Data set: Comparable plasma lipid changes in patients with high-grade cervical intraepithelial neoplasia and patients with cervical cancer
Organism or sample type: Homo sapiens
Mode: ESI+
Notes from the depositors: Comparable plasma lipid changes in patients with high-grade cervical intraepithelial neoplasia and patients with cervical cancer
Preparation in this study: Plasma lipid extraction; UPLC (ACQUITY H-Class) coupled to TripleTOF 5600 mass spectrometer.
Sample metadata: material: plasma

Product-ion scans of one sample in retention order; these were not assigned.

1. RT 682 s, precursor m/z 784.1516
mz, intensity
768.541, 100
768.631, 100
782.130, 100
782.576, 100

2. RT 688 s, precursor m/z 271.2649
mz, intensity
271.267, 100
271.262, 80
59.070, 5
71.088, 5
157.102, 5
163.148, 5
165.085, 5
171.139, 5
172.140, 5
185.092, 5
206.966, 5

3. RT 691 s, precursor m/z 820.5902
mz, intensity
808.558, 100
184.073, 50

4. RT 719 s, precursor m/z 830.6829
mz, intensity
830.685, 100
830.673, 63
772.598, 26
772.645, 16
184.067, 5

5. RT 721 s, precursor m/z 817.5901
mz, intensity
817.600, 100
817.588, 83
643.937, 5

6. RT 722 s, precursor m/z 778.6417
mz, intensity
720.583, 100
778.636, 59
720.576, 55
720.568, 52
778.652, 52
720.591, 41
720.610, 41

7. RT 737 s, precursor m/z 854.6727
mz, intensity
796.611, 100
796.623, 50
796.599, 42
854.661, 42
854.682, 42
796.591, 35
796.579, 31
796.655, 15

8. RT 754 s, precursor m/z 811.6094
mz, intensity
811.612, 100
811.604, 87
753.560, 23
184.075, 6

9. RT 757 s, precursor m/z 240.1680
mz, intensity
127.084, 100
127.087, 100
180.975, 49
180.986, 49
198.084, 49
198.127, 49
55.064, 24

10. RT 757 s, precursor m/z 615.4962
mz, intensity
615.501, 100
615.494, 74
606.936, 18
59.064, 9

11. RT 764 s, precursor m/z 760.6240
mz, intensity
760.635, 100
760.619, 90
729.582, 12

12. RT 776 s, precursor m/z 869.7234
mz, intensity
811.676, 100
869.721, 76
811.652, 67
811.692, 43
811.636, 28
811.708, 22

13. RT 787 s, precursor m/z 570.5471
mz, intensity
570.549, 100
570.542, 82
553.454, 7

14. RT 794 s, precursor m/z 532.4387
mz, intensity
515.410, 100
515.401, 74
515.423, 71
532.437, 64
515.388, 34
515.436, 25
329.214, 21
329.209, 18
491.161, 6
491.264, 6
515.343, 6

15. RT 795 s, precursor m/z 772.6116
mz, intensity
772.622, 100
772.614, 78
770.220, 5
104.882, 2
106.088, 2

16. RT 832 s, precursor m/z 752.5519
mz, intensity
752.556, 100
672.504, 5
690.529, 5
692.498, 5
693.514, 5
708.894, 5

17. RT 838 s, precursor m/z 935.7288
mz, intensity
935.734, 100
877.681, 59
877.668, 49
935.721, 40
877.698, 34
877.647, 15

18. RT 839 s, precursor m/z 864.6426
mz, intensity
864.634, 100
864.647, 60
864.655, 46
835.674, 40
817.618, 10
817.699, 10
833.654, 10
835.650, 10
836.696, 10

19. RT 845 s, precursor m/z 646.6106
mz, intensity
628.595, 100
628.606, 99
628.585, 82
628.613, 82
646.608, 82
646.615, 70
628.624, 41
628.567, 18
610.589, 12

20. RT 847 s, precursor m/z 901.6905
mz, intensity
901.661, 100
901.686, 92
901.703, 84
901.674, 72
901.644, 37
901.737, 18
901.767, 14
901.784, 14
901.618, 12
901.797, 10
902.136, 10
902.153, 10
902.162, 10

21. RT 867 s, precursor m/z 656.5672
mz, intensity
656.566, 100
656.573, 85
439.372, 23
439.390, 23
467.411, 12
383.314, 8

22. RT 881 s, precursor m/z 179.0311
mz, intensity
179.034, 100
179.028, 52
120.981, 24
120.984, 24
138.003, 17
120.978, 14
161.999, 10
148.992, 7

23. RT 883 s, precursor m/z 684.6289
mz, intensity
684.632, 100
684.624, 73
684.639, 64
649.594, 8

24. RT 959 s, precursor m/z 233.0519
mz, intensity
173.033, 100
233.054, 80
173.036, 55
173.027, 35
173.042, 20
156.003, 15
157.974, 10
175.003, 10
215.143, 10
215.180, 5
216.137, 5

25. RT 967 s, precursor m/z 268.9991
mz, intensity
269.001, 100
186.992, 45
104.993, 17
184.113, 11
251.969, 11

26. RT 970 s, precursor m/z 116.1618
mz, intensity
74.098, 100
72.081, 5

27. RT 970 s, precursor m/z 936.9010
mz, intensity
936.881, 100
936.889, 52
936.898, 52
936.911, 52
936.868, 45
936.859, 37
936.924, 35
936.850, 24
936.816, 12
936.742, 7
936.604, 5
937.049, 5
937.149, 5

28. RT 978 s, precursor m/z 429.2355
mz, intensity
429.238, 100
59.062, 33

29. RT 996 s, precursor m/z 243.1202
mz, intensity
183.022, 100
183.027, 86
184.986, 43
141.990, 29
141.993, 29
141.997, 29
113.056, 22
165.992, 22
165.995, 22
166.008, 14

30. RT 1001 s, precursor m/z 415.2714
mz, intensity
415.273, 100
415.267, 83
356.879, 11
357.095, 11
59.069, 5

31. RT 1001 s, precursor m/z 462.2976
mz, intensity
445.118, 100
445.127, 79
445.109, 74
445.103, 56
445.133, 56
429.079, 39
429.091, 35
341.013, 26
462.299, 22

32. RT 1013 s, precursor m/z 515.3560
mz, intensity
457.301, 100
457.316, 100
457.325, 63
515.350, 54
329.214, 37
457.282, 37
457.288, 37
143.020, 18

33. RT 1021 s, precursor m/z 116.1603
mz, intensity
74.098, 100
72.081, 4

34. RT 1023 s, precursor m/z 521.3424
mz, intensity
463.297, 100
463.309, 68
463.303, 55
463.288, 45
463.318, 32
521.338, 27
521.347, 27
463.279, 23
463.251, 9

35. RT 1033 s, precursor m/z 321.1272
mz, intensity
321.125, 100
244.163, 20

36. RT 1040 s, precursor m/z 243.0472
mz, intensity
183.024, 100
243.047, 87
183.020, 58
183.027, 46
183.031, 33
184.986, 33
141.995, 25
124.973, 17
142.000, 17
165.994, 17
184.994, 17
113.059, 13
187.151, 13

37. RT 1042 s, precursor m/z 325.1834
mz, intensity
59.061, 100
283.170, 100

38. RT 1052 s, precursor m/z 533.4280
mz, intensity
516.413, 100
533.430, 61
516.433, 45
516.407, 39
516.397, 28
516.449, 17
533.424, 17

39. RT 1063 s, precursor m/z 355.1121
mz, intensity
355.107, 100
355.112, 88
338.339, 30
59.065, 17

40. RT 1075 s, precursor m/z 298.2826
mz, intensity
298.279, 100
266.251, 16
266.260, 16
248.238, 12
248.244, 12
266.264, 12
171.139, 8
175.095, 8
266.246, 8
282.047, 8
53.038, 4
281.193, 4
282.066, 4
283.794, 4

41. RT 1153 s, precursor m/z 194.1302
mz, intensity
194.127, 100
135.042, 33
135.047, 33
57.076, 16
57.903, 16
58.067, 16
58.076, 16
82.065, 16
115.963, 16
133.071, 16
133.967, 16
134.068, 16
149.929, 16
152.073, 16
152.979, 16
177.151, 16

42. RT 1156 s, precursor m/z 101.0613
mz, intensity
59.059, 100
59.070, 61
101.063, 39
55.065, 20
59.051, 20
59.082, 20
59.968, 20
60.045, 20
60.050, 20
74.098, 20
82.995, 20

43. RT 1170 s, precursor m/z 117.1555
mz, intensity
117.153, 100
98.973, 57
59.061, 48
98.978, 38
75.102, 29
75.107, 29
59.050, 19
59.070, 19
74.097, 19
54.989, 9
100.066, 9
100.078, 9
100.116, 9
